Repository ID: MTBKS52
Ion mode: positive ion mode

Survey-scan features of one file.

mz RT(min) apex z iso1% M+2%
687.652 17.59 8.9e1 - - -
523.514 17.59 5.7e1 - - -
443.329 17.59 3.5e1 - - -
103.958 17.59 3.4e1 - - -
581.577 17.60 9.5e1 - - -
783.196 17.60 7.6e1 - - -
535.506 17.60 6.5e1 - - -
545.481 17.60 6.2e1 - - -
186.154 17.60 3.7e1 - - -
493.477 17.60 2.9e1 - - -
656.606 17.61 9.9e1 - - -
546.507 17.61 9.6e1 - - -
685.437 17.61 8.3e1 - - -
657.601 17.61 7.7e1 - - -
583.594 17.61 6.7e1 - - -
665.654 17.61 9.0e1 - - -
625.619 17.62 7.3e1 - - -
701.668 17.62 6.6e1 - - -
413.274 17.62 5.8e1 - - -
537.929 17.62 4.4e1 - - -
401.937 17.63 5.1e1 - - -
1142.737 17.63 4.3e1 - - -
671.617 17.64 8.8e1 - - -
945.842 17.64 5.5e1 - - -
742.698 17.64 5.2e1 - - -
537.918 17.64 5.0e1 - - -
640.542 17.64 3.9e1 - - -
338.342 17.64 3.6e1 - - -
294.932 17.64 2.5e1 - - -
741.879 17.65 7.4e1 - - -
563.510 17.65 5.4e1 - - -
1450.707 17.65 4.7e1 - - -
1722.552 17.65 2.8e1 - - -
720.737 17.66 7.0e1 - - -
1450.726 17.66 6.2e1 - - -
1006.791 17.66 4.8e1 - - -
1246.797 17.67 9.2e1 - - -
1314.772 17.67 7.6e1 - - -
802.794 17.67 7.0e1 - - -
697.675 17.67 6.8e1 - - -
512.520 17.67 6.6e1 - - -
1043.837 17.67 4.5e1 - - -
1059.772 17.67 2.0e1 - - -
508.476 17.67 6.3e1 - - -
1382.751 17.67 6.2e1 - - -
537.909 17.67 4.8e1 - - -
242.933 17.67 3.9e1 - - -
611.621 17.68 8.8e1 - - -
613.537 17.68 6.8e1 - - -
690.680 17.69 1.1e2 - - -
675.651 17.69 1.0e2 - - -
600.555 17.69 1.0e2 - - -
656.607 17.69 8.2e1 - - -
605.909 17.69 6.3e1 - - -
494.467 17.69 5.1e1 - - -
521.471 17.69 5.1e1 - - -
645.601 17.70 1.1e2 - - -
577.554 17.70 1.0e2 - - -
709.654 17.70 6.8e1 - - -
945.855 17.70 6.2e1 - - -
509.487 17.70 5.1e1 - - -
265.970 17.71 1.1e2 - - -
641.593 17.71 9.8e1 - - -
706.696 17.71 9.1e1 - - -
702.672 17.71 7.2e1 - - -
529.420 17.71 3.2e1 - - -
560.525 17.72 9.6e1 - - -
696.670 17.72 8.6e1 - - -
712.663 17.72 6.9e1 - - -
521.478 17.72 5.4e1 - - -
519.465 17.72 3.8e1 - - -
591.556 17.72 1.1e2 - - -
686.658 17.72 1.1e2 - - -
657.612 17.72 1.0e2 - - -
718.701 17.72 1.0e2 - - -
575.529 17.72 9.3e1 - - -
631.588 17.73 1.2e2 - - -
603.565 17.73 1.1e2 - - -
659.626 17.73 1.1e2 - - -
675.660 17.73 9.9e1 - - -
702.683 17.73 9.7e1 - - -
510.504 17.73 9.5e1 - - -
705.680 17.73 6.7e1 - - -
541.558 17.73 4.2e1 - - -
553.550 17.74 1.0e2 - - -
549.512 17.74 8.3e1 - - -
720.704 17.74 8.0e1 - - -
611.635 17.74 7.8e1 - - -
469.933 17.74 6.0e1 - - -
768.707 17.74 3.8e1 - - -
661.630 17.75 1.2e2 - - -
574.541 17.75 1.1e2 - - -
700.666 17.75 9.9e1 - - -
645.618 17.75 9.9e1 - - -
714.686 17.75 8.4e1 - - -
639.648 17.75 7.4e1 - - -
1110.785 17.75 6.5e1 - - -
763.738 17.75 3.9e1 - - -
743.732 17.75 3.2e1 - - -
579.559 17.76 1.1e2 - - -
